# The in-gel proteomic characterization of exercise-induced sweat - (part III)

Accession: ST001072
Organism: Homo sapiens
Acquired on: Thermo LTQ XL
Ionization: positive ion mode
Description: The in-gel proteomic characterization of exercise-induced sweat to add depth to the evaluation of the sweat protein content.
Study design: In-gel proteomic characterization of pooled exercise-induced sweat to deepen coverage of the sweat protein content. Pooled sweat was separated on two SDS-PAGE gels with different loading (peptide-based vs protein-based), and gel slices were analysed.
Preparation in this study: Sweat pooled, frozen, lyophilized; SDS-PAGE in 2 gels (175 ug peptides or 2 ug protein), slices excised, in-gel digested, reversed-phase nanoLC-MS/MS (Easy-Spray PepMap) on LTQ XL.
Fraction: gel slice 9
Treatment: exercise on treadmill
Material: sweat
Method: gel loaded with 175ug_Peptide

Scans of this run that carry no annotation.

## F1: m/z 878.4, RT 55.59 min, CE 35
m/z 860.4 I 100.0
m/z 861.6 I 57.4
m/z 765.3 I 53.8
m/z 859.5 I 48.0
m/z 850.3 I 37.2
m/z 763.9 I 33.3
m/z 833.4 I 23.0
m/z 841.7 I 22.4
m/z 818.5 I 21.2
m/z 831.8 I 17.3
m/z 858.0 I 15.3
m/z 819.1 I 14.4
m/z 843.3 I 14.2
m/z 761.4 I 13.9
m/z 741.7 I 13.9
m/z 743.0 I 11.9
m/z 814.0 I 11.6
m/z 591.5 I 9.4
m/z 579.4 I 8.9
m/z 551.3 I 8.8
m/z 664.5 I 8.7
m/z 648.3 I 8.2
m/z 666.5 I 8.1
m/z 851.4 I 8.0
m/z 842.7 I 7.6
m/z 788.1 I 6.4
m/z 749.8 I 6.4
m/z 815.6 I 6.3
m/z 758.6 I 5.8
m/z 839.7 I 5.8
m/z 776.7 I 5.6
m/z 480.2 I 5.5
m/z 722.2 I 5.1
m/z 633.4 I 5.1
m/z 462.6 I 5.1
m/z 651.3 I 5.0

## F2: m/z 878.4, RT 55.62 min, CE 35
m/z 860.4 I 100.0
m/z 861.4 I 81.9
m/z 764.0 I 44.3
m/z 850.4 I 40.3
m/z 765.4 I 33.7
m/z 859.5 I 33.1
m/z 832.0 I 25.0
m/z 841.9 I 24.9
m/z 819.1 I 19.0
m/z 741.9 I 17.2
m/z 818.3 I 13.4
m/z 840.2 I 11.3
m/z 842.8 I 10.4
m/z 833.4 I 9.8
m/z 779.1 I 8.9
m/z 857.8 I 8.9
m/z 761.5 I 7.8
m/z 843.4 I 7.8
m/z 835.5 I 7.6
m/z 805.7 I 7.2
m/z 664.5 I 7.2
m/z 651.2 I 7.1
m/z 746.0 I 7.0
m/z 747.3 I 6.9
m/z 762.8 I 6.8
m/z 733.4 I 6.4
m/z 867.0 I 6.4
m/z 692.4 I 5.8
m/z 551.5 I 5.6
m/z 834.3 I 5.3
m/z 848.4 I 5.1
m/z 806.5 I 4.9
m/z 783.8 I 4.9
m/z 742.8 I 4.7
m/z 858.6 I 4.7
m/z 576.7 I 4.5

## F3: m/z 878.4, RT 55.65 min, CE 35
m/z 860.0 I 100.0
m/z 861.4 I 94.9
m/z 860.7 I 62.4
m/z 765.4 I 56.4
m/z 850.4 I 44.7
m/z 764.1 I 40.7
m/z 818.8 I 29.7
m/z 833.7 I 24.9
m/z 842.0 I 21.3
m/z 779.6 I 20.8
m/z 761.4 I 20.0
m/z 741.8 I 19.4
m/z 843.6 I 19.1
m/z 858.0 I 18.8
m/z 842.8 I 18.4
m/z 763.4 I 16.6
m/z 832.9 I 15.1
m/z 859.2 I 15.0
m/z 831.8 I 13.7
m/z 839.8 I 12.9
m/z 633.5 I 11.6
m/z 664.4 I 11.2
m/z 817.8 I 11.1
m/z 666.3 I 11.0
m/z 805.6 I 10.7
m/z 650.6 I 10.1
m/z 551.4 I 9.8
m/z 838.4 I 9.5
m/z 536.6 I 9.2
m/z 841.4 I 9.1
m/z 815.3 I 8.6
m/z 747.3 I 8.3
m/z 651.5 I 7.8
m/z 724.1 I 7.5
m/z 824.1 I 7.4
m/z 778.2 I 7.4

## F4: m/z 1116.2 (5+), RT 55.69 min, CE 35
m/z 1103.4 I 100.0
m/z 1097.7 I 73.8
m/z 1072.0 I 58.7
m/z 1098.7 I 45.8
m/z 1099.6 I 45.4
m/z 964.1 I 38.1
m/z 1001.3 I 29.3
m/z 1338.4 I 28.8
m/z 1209.1 I 27.8
m/z 1095.6 I 27.7
m/z 1040.7 I 27.2
m/z 1266.2 I 26.4
m/z 1045.6 I 25.1
m/z 1196.4 I 23.1
m/z 955.5 I 21.2
m/z 1341.1 I 21.2
m/z 1202.0 I 20.3
m/z 1270.3 I 19.3
m/z 942.8 I 19.2
m/z 1003.0 I 18.9
m/z 1285.6 I 18.0
m/z 901.6 I 17.2
m/z 1056.5 I 17.2
m/z 822.7 I 17.0
m/z 1094.0 I 16.5
m/z 1166.9 I 16.2
m/z 1286.6 I 15.6
m/z 1174.8 I 15.5
m/z 1143.7 I 14.8
m/z 1296.9 I 14.5
m/z 836.3 I 14.5
m/z 845.7 I 14.4
m/z 1342.4 I 14.4
m/z 1505.1 I 14.3
m/z 1344.9 I 14.1
m/z 1043.3 I 14.0

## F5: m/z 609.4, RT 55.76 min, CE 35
m/z 591.1 I 100.0
m/z 589.0 I 31.6
m/z 573.1 I 24.7
m/z 590.2 I 20.9
m/z 592.0 I 19.0
m/z 565.0 I 17.8
m/z 562.9 I 17.5
m/z 495.0 I 15.5
m/z 514.9 I 14.0
m/z 549.0 I 12.3
m/z 549.8 I 9.0
m/z 567.6 I 7.9
m/z 473.3 I 7.8
m/z 566.0 I 7.8
m/z 580.7 I 7.1
m/z 551.4 I 6.6
m/z 516.1 I 6.3
m/z 483.1 I 5.5
m/z 571.2 I 4.8
m/z 421.5 I 4.7
m/z 524.0 I 4.5
m/z 529.1 I 4.5
m/z 550.5 I 4.4
m/z 480.9 I 4.3
m/z 537.6 I 3.9
m/z 493.1 I 3.8
m/z 536.4 I 3.7
m/z 496.8 I 3.7
m/z 581.6 I 3.6
m/z 513.3 I 3.6
m/z 555.3 I 3.5
m/z 568.5 I 3.4
m/z 519.2 I 3.4
m/z 607.5 I 3.3
m/z 577.0 I 3.3
m/z 496.1 I 3.3

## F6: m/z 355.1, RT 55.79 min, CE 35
m/z 267.0 I 100.0
m/z 337.1 I 24.3
m/z 285.0 I 12.6
m/z 336.3 I 7.7
m/z 313.8 I 7.0
m/z 338.1 I 5.4

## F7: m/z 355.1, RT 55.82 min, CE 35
m/z 267.0 I 100.0
m/z 337.1 I 24.7
m/z 284.9 I 12.5
m/z 336.4 I 11.3
m/z 339.0 I 5.1
m/z 335.0 I 4.3
m/z 327.0 I 3.8
m/z 314.1 I 3.6
m/z 311.0 I 3.1

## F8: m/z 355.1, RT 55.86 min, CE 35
m/z 267.1 I 100.0
m/z 336.8 I 36.0
m/z 285.0 I 14.1
m/z 339.1 I 3.6
m/z 338.1 I 3.1
m/z 319.2 I 3.1
m/z 313.9 I 3.0

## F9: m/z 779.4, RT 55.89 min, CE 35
m/z 761.3 I 100.0
m/z 664.7 I 37.6
m/z 762.4 I 32.4
m/z 743.2 I 30.9
m/z 760.6 I 30.6
m/z 719.8 I 24.2
m/z 758.8 I 18.3
m/z 734.1 I 18.0
m/z 732.7 I 15.9
m/z 751.4 I 15.8
m/z 643.2 I 15.7
m/z 744.5 I 15.6
m/z 665.4 I 13.6
m/z 685.3 I 12.7
m/z 551.2 I 12.6
m/z 735.1 I 11.9
m/z 666.3 I 11.9
m/z 759.6 I 11.7
m/z 719.0 I 10.7
m/z 740.9 I 10.5
m/z 742.4 I 10.5
m/z 646.4 I 7.5
m/z 695.2 I 7.5
m/z 480.3 I 6.2
m/z 763.4 I 5.6
m/z 716.1 I 5.2
m/z 693.9 I 5.1
m/z 534.3 I 4.9
m/z 756.2 I 4.9
m/z 698.3 I 4.8
m/z 699.4 I 4.8
m/z 675.3 I 4.7
m/z 690.4 I 4.7
m/z 600.8 I 4.7
m/z 725.0 I 4.7
m/z 707.2 I 4.5

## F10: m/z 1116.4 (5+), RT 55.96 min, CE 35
m/z 1103.3 I 100.0
m/z 1099.8 I 86.9
m/z 1097.7 I 41.7
m/z 1229.1 I 33.3
m/z 1056.1 I 30.4
m/z 1213.2 I 30.3
m/z 1241.5 I 29.7
m/z 1266.1 I 28.7
m/z 894.3 I 25.3
m/z 1000.3 I 23.9
m/z 1100.6 I 22.8
m/z 1203.1 I 22.6
m/z 1200.7 I 21.9
m/z 1176.0 I 18.9
m/z 1074.9 I 18.3
m/z 1095.5 I 17.5
m/z 1446.9 I 17.0
m/z 1053.0 I 16.3
m/z 979.9 I 15.2
m/z 1201.9 I 14.9
m/z 1206.1 I 14.9
m/z 1002.3 I 14.5
m/z 1043.8 I 14.5
m/z 890.6 I 14.3
m/z 1081.0 I 14.1
m/z 1045.8 I 14.1
m/z 1191.5 I 13.8
m/z 1524.2 I 13.5
m/z 1098.5 I 13.3
m/z 1053.7 I 13.1
m/z 1078.0 I 13.1
m/z 1033.9 I 12.6
m/z 959.1 I 12.4
m/z 927.0 I 12.2
m/z 964.3 I 12.2
m/z 1199.6 I 11.9

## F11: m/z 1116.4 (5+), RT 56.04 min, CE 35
m/z 1097.8 I 100.0
m/z 1103.2 I 80.3
m/z 1200.4 I 41.1
m/z 1080.1 I 40.4
m/z 1184.2 I 40.3
m/z 1229.1 I 33.9
m/z 1445.9 I 33.8
m/z 988.4 I 31.5
m/z 1329.9 I 31.2
m/z 1071.7 I 30.2
m/z 1096.5 I 29.5
m/z 1018.0 I 29.4
m/z 1343.8 I 27.8
m/z 1079.1 I 25.8
m/z 1095.7 I 23.9
m/z 1069.7 I 23.4
m/z 1289.3 I 23.3
m/z 1344.4 I 20.8
m/z 1181.2 I 20.7
m/z 959.8 I 20.0
m/z 1001.6 I 19.8
m/z 1046.6 I 19.6
m/z 1282.1 I 18.4
m/z 958.9 I 18.3
m/z 1242.0 I 17.6
m/z 1058.6 I 17.3
m/z 1045.6 I 16.8
m/z 1053.2 I 16.7
m/z 1321.8 I 15.9
m/z 1266.5 I 15.8
m/z 1270.0 I 15.8
m/z 1319.9 I 15.8
m/z 1051.0 I 15.7
m/z 1446.7 I 15.6
m/z 779.4 I 15.4
m/z 1044.9 I 15.3

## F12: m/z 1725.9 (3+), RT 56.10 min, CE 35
m/z 1689.1 I 100.0
m/z 1632.2 I 71.2
m/z 1334.1 I 70.2
m/z 1608.4 I 54.3
m/z 784.4 I 27.6
m/z 1424.0 I 21.3
m/z 1428.8 I 21.2
m/z 1664.1 I 20.8
m/z 1131.8 I 16.5
m/z 1221.0 I 15.2
m/z 1855.4 I 14.7
m/z 1631.3 I 12.4
m/z 1470.6 I 11.3
